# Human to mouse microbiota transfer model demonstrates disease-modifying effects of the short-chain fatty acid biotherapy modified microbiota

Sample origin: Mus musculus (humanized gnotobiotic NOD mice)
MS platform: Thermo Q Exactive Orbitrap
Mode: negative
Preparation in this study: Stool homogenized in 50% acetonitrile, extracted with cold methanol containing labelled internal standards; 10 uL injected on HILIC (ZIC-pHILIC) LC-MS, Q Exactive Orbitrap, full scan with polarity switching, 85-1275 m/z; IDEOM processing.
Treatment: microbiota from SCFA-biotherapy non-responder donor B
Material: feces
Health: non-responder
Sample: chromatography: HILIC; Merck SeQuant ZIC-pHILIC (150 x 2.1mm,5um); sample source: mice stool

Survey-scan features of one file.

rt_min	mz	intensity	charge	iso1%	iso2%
2.64	106.0410	2.9e6	1	5	-
3.13	479.3193	6.6e6	-	-	-
3.13	461.2486	4.0e6	2	56	-
3.14	493.3350	1.2e7	1	35	-
3.16	465.3038	3.8e7	1	33	6
3.16	477.3038	8.6e6	1	32	-
3.16	491.3193	6.2e6	1	32	-
3.17	507.3136	7.3e6	1	30	-
3.17	509.3282	3.8e6	1	34	-
3.17	475.2883	3.7e6	1	32	-
3.22	337.3110	3.2e6	-	-	-
3.23	482.3017	3.6e6	-	-	-
3.26	310.2832	5.6e6	-	-	-
3.28	445.3320	4.5e6	1	40	-
3.28	279.1830	4.1e6	-	-	-
3.29	495.3091	5.3e6	-	-	-
3.31	284.2676	3.0e7	-	-	-
3.31	309.2798	2.1e7	-	-	-
3.31	481.2984	8.5e6	-	-	-
3.31	331.2640	6.8e6	-	-	-
3.32	329.2494	2.5e7	-	-	-
3.32	311.2954	4.0e6	-	-	-
3.32	494.2967	3.9e6	-	-	-
3.32	491.2778	3.8e6	-	-	-
3.32	265.1479	3.7e6	-	-	-
3.34	305.2488	3.1e7	1	26	-
3.37	283.2645	1.5e8	-	-	-
3.37	270.2517	4.0e6	-	-	-
3.38	327.2328	1.8e8	1	24	-
3.38	301.2171	5.5e7	-	-	-
3.38	509.2877	6.5e6	-	-	-
3.38	268.2363	6.0e6	-	-	-
3.38	563.5018	5.7e6	-	-	-
3.38	295.2639	4.9e6	-	-	-
3.38	511.3033	4.3e6	-	-	-
3.38	537.4868	4.1e6	-	-	-
3.38	255.2052	3.5e6	-	-	-
3.40	279.2327	1.8e9	1	19	-
3.40	281.2485	9.4e8	1	20	-
3.40	303.2329	9.9e7	1	25	-
3.40	493.2929	1.5e7	-	-	-
3.40	561.4876	1.1e7	-	-	-
3.40	559.4725	1.1e7	1	43	-
3.40	257.2391	1.1e7	-	-	-
3.40	483.2720	7.5e6	-	-	-
3.40	211.1339	4.9e6	-	-	-
3.40	285.2702	3.9e6	-	-	-
3.40	465.2648	2.8e6	-	-	-
3.41	307.2645	8.2e6	-	-	-
3.41	633.5073	4.3e6	-	-	-
3.41	521.4557	4.1e6	-	-	-
3.43	281.2994	4.8e6	-	-	-
3.43	557.4566	3.2e6	-	-	-
3.45	255.2328	6.3e8	1	17	-
3.45	277.2172	2.0e8	1	20	-
3.45	267.2329	2.8e7	-	-	-
3.45	269.2487	1.9e7	-	-	-
3.45	279.2073	1.3e7	-	-	-
3.45	302.2206	1.3e7	-	-	-
3.45	279.2910	5.7e6	-	-	-
3.45	562.4906	4.6e6	-	-	-
3.45	265.2169	4.2e6	-	-	-
3.45	309.2225	4.0e6	-	-	-
3.46	535.4720	7.3e6	-	-	-
3.46	467.2768	5.4e6	-	-	-
3.46	187.0974	4.5e6	-	-	-
3.46	322.6180	4.5e6	-	-	-
3.46	551.3033	3.5e6	-	-	-
3.48	279.2745	6.9e6	-	-	-
3.48	327.2531	3.8e6	-	-	-
3.48	495.2750	2.9e6	-	-	-
3.49	253.2172	1.2e8	1	20	-
3.49	378.1742	1.4e7	1	26	-
3.49	315.1273	1.2e7	2	36	-
3.49	378.1375	9.9e6	-	-	-
3.49	343.2278	8.3e6	-	-	-
3.49	239.2015	5.5e6	-	-	-
3.49	635.5236	4.4e6	-	-	-
3.51	293.2119	1.8e7	1	30	-
3.51	392.1533	1.5e7	1	34	-
3.51	279.2647	1.4e7	-	-	-
3.51	330.2521	8.3e6	-	-	-
3.51	281.2806	6.8e6	-	-	-
3.51	255.2604	4.2e6	-	-	-
3.52	241.2172	3.9e8	1	17	2
3.52	227.2015	7.8e7	-	-	-
3.52	295.2277	4.3e7	1	22	-
3.52	453.2616	4.5e6	-	-	-
3.52	275.2015	4.3e6	-	-	-
3.52	482.3013	3.0e6	-	-	-
3.52	397.1878	3.0e6	-	-	-
3.54	297.2433	6.2e7	1	21	-
3.54	299.2591	6.0e7	-	-	-
3.54	309.2069	4.2e6	-	-	-
3.54	251.2015	2.9e6	-	-	-
3.54	225.1857	2.8e6	-	-	-
3.55	353.2692	3.7e6	-	-	-
3.55	269.2121	3.3e6	-	-	-
3.55	359.2224	2.8e6	-	-	-
3.57	213.1858	1.6e7	1	14	-
3.57	322.1167	1.0e7	-	-	-
3.57	524.2995	4.9e6	-	-	-
3.58	228.2048	1.3e7	-	-	-
3.58	271.2279	1.3e7	1	17	-
3.58	300.2623	1.1e7	-	-	-
3.58	293.1761	4.9e6	-	-	-
3.58	373.2381	3.2e6	-	-	-
3.60	199.1702	2.4e7	1	18	-
3.60	162.0230	6.2e6	-	-	-
3.60	235.1703	3.4e6	-	-	-
3.61	396.1849	1.2e7	-	-	-
3.61	312.2284	3.8e6	-	-	-
3.64	394.1691	1.4e7	-	-	-
3.64	267.1333	6.1e6	-	-	-
3.64	494.2968	2.9e6	-	-	-
3.66	313.2383	3.8e7	1	27	-
3.66	320.2282	6.2e6	-	-	-
3.66	569.3125	3.8e6	-	-	-
3.66	382.1688	3.4e6	-	-	-
3.67	226.1119	5.8e6	-	-	-
3.69	380.1531	7.8e6	1	28	-
3.69	488.2759	4.8e6	-	-	-
3.69	395.1726	4.2e6	-	-	-
3.69	267.6343	3.5e6	-	-	-
3.69	580.3260	2.9e6	-	-	-
3.70	281.1304	5.2e7	2	36	-
3.70	323.1246	1.8e7	1	17	-
3.70	483.3116	9.1e6	-	-	-
3.70	255.1329	4.0e6	-	-	-
3.70	486.2245	3.0e6	-	-	-
3.70	185.1544	2.9e6	-	-	-
3.72	279.1822	6.6e6	-	-	-
3.72	316.1345	3.4e6	-	-	-
3.72	408.1483	2.9e6	-	-	-
3.73	563.2676	4.1e6	-	-	-
3.75	323.6263	7.2e6	2	42	-
3.76	486.3302	1.1e7	-	-	-
3.76	171.1389	5.7e6	-	-	-
3.76	324.2178	3.6e6	-	-	-
3.78	394.1324	5.1e6	-	-	-
3.78	496.2681	4.5e6	-	-	-
3.79	315.2544	9.5e6	-	-	-
3.79	455.3191	3.0e6	-	-	-
3.81	485.3269	3.2e7	-	-	-
3.81	281.1967	2.8e6	-	-	-
3.82	531.2993	8.2e6	-	-	-
3.85	484.3154	3.2e6	-	-	-
3.87	157.1232	1.8e7	1	10	-
3.87	412.1797	7.9e6	1	26	-
3.87	179.0911	3.5e6	-	-	-
3.87	532.3022	3.2e6	-	-	-
3.87	247.1625	2.9e6	-	-	-
3.87	281.2744	2.8e6	-	-	-
3.90	566.2868	9.4e6	-	-	-
3.90	482.2519	8.0e6	-	-	-
3.93	291.1371	3.9e6	-	-	-
3.93	269.1759	3.0e6	-	-	-
3.94	565.2834	2.5e7	-	-	-
3.94	283.6384	6.1e6	-	-	-
3.94	476.2777	3.0e6	-	-	-
3.94	571.2879	2.9e6	-	-	-
3.94	359.1891	2.8e6	-	-	-
3.96	282.1383	2.9e8	2	34	-
3.96	389.2707	6.7e6	-	-	-
3.97	322.2435	3.5e6	-	-	-
3.99	297.1130	3.9e6	-	-	-
4.00	375.2909	2.7e6	-	-	-
4.03	289.6297	5.5e6	-	-	-
4.03	143.1076	2.9e6	-	-	-
4.05	155.1077	1.1e7	-	-	-
4.06	329.2318	1.2e7	1	24	-
4.06	375.1839	4.8e6	-	-	-
4.08	311.2226	1.0e7	-	-	-
4.08	287.2227	4.1e6	-	-	-
4.11	187.0885	7.2e6	-	-	-
4.11	331.2481	4.5e6	-	-	-
4.15	339.1559	1.4e7	1	19	-
4.15	551.3043	3.2e6	-	-	-
4.17	403.2693	6.1e6	1	24	-
4.17	294.2156	2.8e6	-	-	-
4.21	248.0925	4.2e6	-	-	-
4.26	277.1563	5.4e6	-	-	-
4.29	455.3526	2.2e7	1	35	-
4.29	649.3453	8.4e6	1	35	-
4.29	556.3245	3.7e6	-	-	-
4.30	452.2780	2.3e7	-	-	-
4.30	457.3679	9.2e6	-	-	-
4.32	289.1280	1.2e7	-	-	-
4.35	257.0819	1.0e7	-	-	-
4.35	295.6572	8.3e6	-	-	-
4.36	439.2656	8.6e6	-	-	-
4.36	263.1300	2.9e6	-	-	-
4.39	295.1556	1.8e7	-	-	-
4.39	279.2887	2.8e6	-	-	-
4.41	487.3420	1.4e7	-	-	-
4.41	453.2829	5.8e6	-	-	-
4.43	591.3185	5.6e6	-	-	-
4.43	472.3509	4.5e6	-	-	-
4.46	473.3625	7.3e6	-	-	-
4.46	581.2787	4.9e6	1	34	-
